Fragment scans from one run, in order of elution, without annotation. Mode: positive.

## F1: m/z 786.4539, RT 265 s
[119.084:6]
[133.101:12]
[135.115:4]
[175.149:6]
[189.162:10]
[190.170:5]
[191.178:27]
[193.049:33]
[195.065:60]
[221.080:8]
[383.220:20]
[384.219:6]
[386.235:26]
[387.234:5]
[398.233:56]
[399.234:11]
[401.234:100]
[402.237:22]
[736.427:5]
[754.431:8]
[768.455:5]
[786.462:47]

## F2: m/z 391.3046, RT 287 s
[75.023:2]
[77.003:2]
[79.020:14]
[93.037:1]
[95.015:3]
[97.034:2]
[97.046:2]
[107.052:1]
[109.987:1]
[117.071:3]
[131.051:2]
[152.953:3]
[153.958:2]
[155.961:1]
[164.990:2]
[185.961:1]
[189.003:1]
[199.872:1]
[208.940:1]
[290.850:2]
[308.861:1]
[391.307:100]

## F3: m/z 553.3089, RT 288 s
[147.121:3]
[175.017:5]
[225.040:9]
[251.048:100]
[252.052:9]
[269.056:3]
[285.010:5]
[299.061:5]
[307.111:56]
[308.113:6]
[355.069:4]
[363.172:89]
[364.177:11]
[419.238:53]
[420.242:12]
[475.301:35]
[476.297:4]

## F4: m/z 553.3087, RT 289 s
[79.021:4]
[251.047:100]
[252.050:7]
[269.054:4]
[307.111:57]
[308.113:4]
[363.173:77]
[364.177:17]
[419.236:50]
[420.239:8]
[475.300:34]
[476.299:7]

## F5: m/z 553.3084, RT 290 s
[147.116:7]
[175.014:3]
[251.047:100]
[252.048:7]
[299.061:4]
[307.110:48]
[308.112:7]
[363.172:83]
[364.178:13]
[419.237:44]
[420.236:8]
[475.300:22]
[476.298:3]

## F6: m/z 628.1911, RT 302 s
[73.046:15]
[91.056:33]
[149.045:9]
[167.055:18]
[223.064:58]
[225.042:99]
[226.043:15]
[281.053:15]
[285.010:50]
[286.011:11]
[297.081:11]
[299.062:90]
[300.062:19]
[355.071:100]
[356.070:30]
[357.067:11]
[359.029:16]
[371.101:56]
[372.101:16]
[373.088:11]
[429.093:16]
[445.125:10]

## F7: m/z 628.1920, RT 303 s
[73.046:22]
[91.057:30]
[149.044:15]
[167.055:26]
[223.064:51]
[225.043:100]
[226.042:18]
[266.999:14]
[283.032:16]
[285.010:59]
[286.012:13]
[297.084:11]
[299.062:99]
[300.062:20]
[303.023:13]
[355.070:95]
[356.072:29]
[357.070:12]
[359.029:27]
[371.102:56]
[372.103:15]
[429.091:11]

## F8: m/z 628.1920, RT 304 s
[73.046:19]
[91.057:28]
[167.055:13]
[223.062:42]
[225.042:100]
[226.043:23]
[266.996:10]
[281.050:11]
[283.028:10]
[285.010:51]
[297.083:8]
[299.061:78]
[300.062:18]
[301.063:8]
[355.069:76]
[356.070:28]
[357.068:11]
[359.028:18]
[371.102:47]
[372.099:7]
[429.084:11]
[445.126:8]

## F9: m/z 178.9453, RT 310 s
[73.930:7]
[79.025:22]
[89.039:38]
[91.055:16]
[101.003:100]
[120.959:43]
[164.127:17]
[171.895:9]

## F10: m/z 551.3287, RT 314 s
[173.030:5]
[237.082:3]
[242.243:3]
[246.164:4]
[246.187:7]
[249.067:32]
[250.069:4]
[250.865:6]
[305.130:59]
[306.133:12]
[323.837:3]
[361.193:100]
[362.200:17]
[377.433:4]
[417.256:44]
[418.260:14]
[419.228:8]
[473.322:59]
[474.326:10]

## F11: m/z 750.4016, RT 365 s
[331.147:5]
[333.066:3]
[387.208:3]
[693.351:15]
[694.356:8]
[695.349:5]
[709.381:100]
[710.383:35]
[711.382:31]
[712.386:4]

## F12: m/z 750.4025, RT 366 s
[147.116:3]
[693.351:11]
[694.349:7]
[695.346:4]
[709.381:100]
[710.383:33]
[711.381:30]
[712.385:3]

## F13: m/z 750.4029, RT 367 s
[693.350:12]
[694.349:6]
[695.359:5]
[709.380:100]
[710.384:38]
[711.376:30]
[712.389:4]

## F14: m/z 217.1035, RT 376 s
[82.028:8]
[122.922:7]
[135.928:10]
[136.980:5]
[148.937:7]
[155.956:8]
[156.962:7]
[158.950:13]
[217.104:100]

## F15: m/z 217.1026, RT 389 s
[80.941:50]
[82.942:38]
[112.911:100]
[131.003:75]
[138.920:25]
[151.936:37]
[159.947:47]
[182.111:60]

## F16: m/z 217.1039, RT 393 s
[80.946:7]
[92.947:10]
[102.905:5]
[109.064:8]
[112.911:9]
[121.073:7]
[124.959:10]
[135.925:7]
[150.911:11]
[217.103:100]

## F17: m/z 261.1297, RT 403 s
[116.970:5]
[117.067:3]
[120.075:4]
[125.946:3]
[133.064:6]
[134.928:4]
[141.067:4]
[142.945:4]
[152.983:3]
[154.952:4]
[155.953:5]
[161.098:9]
[166.955:5]
[171.001:7]
[180.950:4]
[180.991:5]
[190.987:3]
[194.013:15]
[201.943:4]
[237.989:4]
[245.074:7]
[261.129:100]

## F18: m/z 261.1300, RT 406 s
[74.936:4]
[79.020:7]
[105.045:10]
[116.972:8]
[121.064:4]
[122.924:7]
[122.940:10]
[131.052:6]
[133.061:7]
[145.065:5]
[152.990:5]
[154.948:11]
[156.964:6]
[166.963:5]
[170.999:10]
[182.948:5]
[190.981:5]
[194.012:11]
[199.035:4]
[202.065:5]
[244.118:5]
[261.129:100]

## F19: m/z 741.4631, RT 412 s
[147.118:4]
[251.048:5]
[307.110:5]
[327.078:14]
[328.079:4]
[383.142:33]
[384.146:6]
[439.207:58]
[440.208:15]
[495.268:94]
[496.274:29]
[497.271:4]
[551.331:49]
[552.334:16]
[553.337:3]
[607.395:75]
[608.396:18]
[609.404:3]
[663.459:100]
[664.460:39]
[665.468:4]
[685.421:5]

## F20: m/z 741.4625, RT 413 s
[251.044:8]
[307.106:6]
[327.078:18]
[383.140:35]
[384.145:8]
[439.204:66]
[440.207:15]
[495.267:96]
[496.272:26]
[497.266:3]
[551.329:50]
[552.331:20]
[607.390:68]
[608.396:19]
[609.396:3]
[663.455:100]
[664.460:29]
[665.459:7]
[685.430:6]

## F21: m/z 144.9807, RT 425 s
[80.939:13]
[103.957:6]
[108.944:7]
[117.975:5]
[121.966:100]
[131.960:19]

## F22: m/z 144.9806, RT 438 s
[98.940:8]
[98.956:13]
[121.967:100]
[122.960:3]
[131.963:36]

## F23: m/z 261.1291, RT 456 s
[74.938:5]
[79.052:3]
[107.031:4]
[133.103:4]
[147.083:4]
[150.093:3]
[152.953:3]
[152.985:3]
[158.097:4]
[160.090:7]
[170.993:7]
[175.999:3]
[184.942:2]
[188.999:3]
[189.074:4]
[190.981:4]
[194.014:3]
[210.879:4]
[229.038:3]
[245.061:4]
[251.902:3]
[261.129:100]

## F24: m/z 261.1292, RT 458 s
[81.028:2]
[91.054:2]
[95.051:4]
[124.116:3]
[133.068:4]
[135.008:2]
[143.931:2]
[154.925:3]
[159.081:2]
[164.111:3]
[166.958:2]
[179.099:2]
[189.090:5]
[191.005:2]
[192.984:3]
[196.009:2]
[206.081:3]
[206.124:5]
[218.155:3]
[233.903:2]
[244.072:4]
[261.133:100]

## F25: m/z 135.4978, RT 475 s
[71.930:7]
[72.936:50]
[76.997:6]
[77.988:12]
[78.997:6]
[80.013:11]
[85.978:8]
[86.003:40]
[86.992:51]
[87.011:7]
[87.088:7]
[87.926:6]
[90.947:74]
[95.010:100]
[95.999:52]
[100.941:21]
[104.014:34]
[108.958:39]
[116.907:9]
[119.937:6]
[125.963:10]
[131.973:12]

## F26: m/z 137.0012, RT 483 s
[76.998:10]
[77.987:27]
[86.002:18]
[86.993:100]
[87.928:3]
[88.000:3]
[89.996:3]
[90.947:4]
[95.009:74]
[95.997:61]
[97.003:10]
[102.954:3]
[104.014:45]
[105.005:4]
[116.006:11]
[125.009:8]

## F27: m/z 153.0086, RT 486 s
[72.936:14]
[78.996:45]
[79.020:20]
[87.905:10]
[90.946:34]
[90.978:8]
[97.007:100]
[100.942:7]
[101.013:27]
[104.956:7]
[104.991:8]
[108.956:12]
[109.010:8]
[110.018:26]
[118.016:9]
[120.939:10]
[123.007:24]
[139.001:10]
[140.979:28]
[141.015:26]
[141.986:8]
[150.954:6]

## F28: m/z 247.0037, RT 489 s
[90.902:8]
[97.006:7]
[108.914:5]
[109.978:4]
[125.001:17]
[125.968:6]
[140.995:15]
[142.972:4]
[143.012:49]
[143.983:48]
[153.894:21]
[153.965:3]
[159.007:100]
[168.916:15]
[168.991:29]
[171.904:32]
[185.004:4]
[186.928:44]
[187.002:64]
[189.913:11]
[204.935:4]

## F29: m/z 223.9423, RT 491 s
[72.937:41]
[79.022:25]
[90.946:43]
[91.052:17]
[118.999:18]
[134.956:66]
[136.933:27]
[142.983:24]
[143.982:19]
[150.948:40]
[151.956:18]
[152.966:100]
[153.960:29]
[154.933:20]
[154.954:26]
[154.995:59]
[155.026:33]
[155.992:19]
[172.962:17]
[185.951:40]
[196.955:21]
[213.963:50]

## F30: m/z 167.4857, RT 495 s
[70.956:25]
[72.937:27]
[78.012:16]
[79.022:23]
[90.947:63]
[92.993:15]
[100.001:100]
[100.993:19]
[101.997:69]
[102.965:16]
[108.017:48]
[108.956:14]
[109.006:40]
[120.940:23]
[134.920:43]
[134.956:81]
[138.018:18]
[138.952:16]
[150.949:19]
[152.929:25]
[152.967:77]
[155.954:13]

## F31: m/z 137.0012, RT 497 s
[77.987:28]
[86.002:48]
[86.992:99]
[94.988:5]
[95.009:100]
[95.997:79]
[97.012:5]
[99.117:5]
[101.056:6]
[104.015:42]
[108.001:5]
[108.017:5]
[116.004:11]
[118.993:7]
[120.960:8]
[125.012:17]

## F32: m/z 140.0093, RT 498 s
[78.997:28]
[79.020:5]
[80.993:7]
[88.991:19]
[89.949:4]
[90.989:5]
[93.979:5]
[97.007:100]
[98.975:4]
[99.001:35]
[101.010:6]
[101.990:10]
[105.971:6]
[106.953:4]
[106.991:7]
[109.002:9]
[109.975:4]
[117.012:8]
[118.996:6]
[124.965:31]
[125.001:14]
[131.995:5]

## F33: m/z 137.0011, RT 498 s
[70.955:7]
[73.977:6]
[77.986:33]
[79.024:3]
[86.002:36]
[86.992:82]
[87.994:3]
[95.009:100]
[95.976:5]
[95.996:61]
[96.999:16]
[99.006:5]
[102.952:9]
[104.013:76]
[116.007:23]
[118.993:4]
[120.966:9]
[125.009:7]

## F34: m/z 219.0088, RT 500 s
[79.020:4]
[97.008:13]
[125.972:5]
[134.956:5]
[140.008:3]
[140.995:20]
[143.983:27]
[157.010:4]
[158.952:12]
[159.007:100]
[161.004:6]
[168.951:6]
[178.944:4]
[200.998:3]
[219.011:11]

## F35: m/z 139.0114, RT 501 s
[76.962:6]
[78.994:45]
[79.019:9]
[88.990:13]
[95.008:15]
[96.010:5]
[97.007:100]
[98.996:5]
[104.956:6]
[109.010:4]
[120.986:3]
[124.964:6]

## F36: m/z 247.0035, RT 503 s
[90.902:6]
[97.006:8]
[125.000:22]
[126.926:7]
[127.990:4]
[135.922:5]
[140.996:28]
[142.973:5]
[143.011:50]
[143.981:41]
[153.893:21]
[159.007:72]
[161.024:4]
[168.918:25]
[168.992:36]
[171.903:36]
[173.903:5]
[186.927:55]
[186.962:6]
[187.001:100]
[189.907:11]
[213.073:4]

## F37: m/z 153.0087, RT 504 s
[72.935:7]
[78.996:36]
[79.019:7]
[87.906:6]
[90.948:30]
[90.976:7]
[97.008:100]
[101.014:42]
[104.990:12]
[108.957:12]
[108.985:8]
[110.019:27]
[118.014:14]
[122.970:10]
[123.008:19]
[132.014:13]
[135.935:8]
[139.000:19]
[140.980:22]
[141.017:65]
[141.986:11]
[142.991:6]

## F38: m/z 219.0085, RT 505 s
[78.989:3]
[79.020:4]
[92.989:6]
[97.005:11]
[99.002:11]
[122.985:7]
[125.969:6]
[134.956:11]
[140.996:17]
[141.989:5]
[143.982:27]
[144.972:3]
[145.994:3]
[148.979:3]
[150.948:5]
[158.954:8]
[159.006:100]
[168.966:7]
[176.974:5]
[209.026:5]
[219.010:4]

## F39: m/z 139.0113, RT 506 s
[78.996:30]
[79.019:7]
[88.000:5]
[88.989:5]
[95.009:5]
[97.006:100]
[104.958:8]
[107.946:4]
[108.989:9]
[109.010:3]
[110.008:5]
[115.015:4]
[119.013:4]
[120.990:8]
[122.969:4]
[123.977:12]
[126.998:6]
[135.951:3]

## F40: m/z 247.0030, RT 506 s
[75.974:5]
[87.908:4]
[90.901:15]
[97.006:10]
[99.003:8]
[108.912:11]
[125.001:25]
[126.921:6]
[140.997:14]
[143.011:55]
[143.983:27]
[153.896:17]
[153.965:5]
[159.007:100]
[168.917:31]
[168.991:18]
[171.905:41]
[184.998:7]
[186.928:66]
[187.002:86]
[187.929:5]
[189.912:4]

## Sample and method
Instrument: Maxis II HD Bruker q-TOF
Study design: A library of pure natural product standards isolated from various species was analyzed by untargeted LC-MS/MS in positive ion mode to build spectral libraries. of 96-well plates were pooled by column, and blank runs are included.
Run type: standard
Data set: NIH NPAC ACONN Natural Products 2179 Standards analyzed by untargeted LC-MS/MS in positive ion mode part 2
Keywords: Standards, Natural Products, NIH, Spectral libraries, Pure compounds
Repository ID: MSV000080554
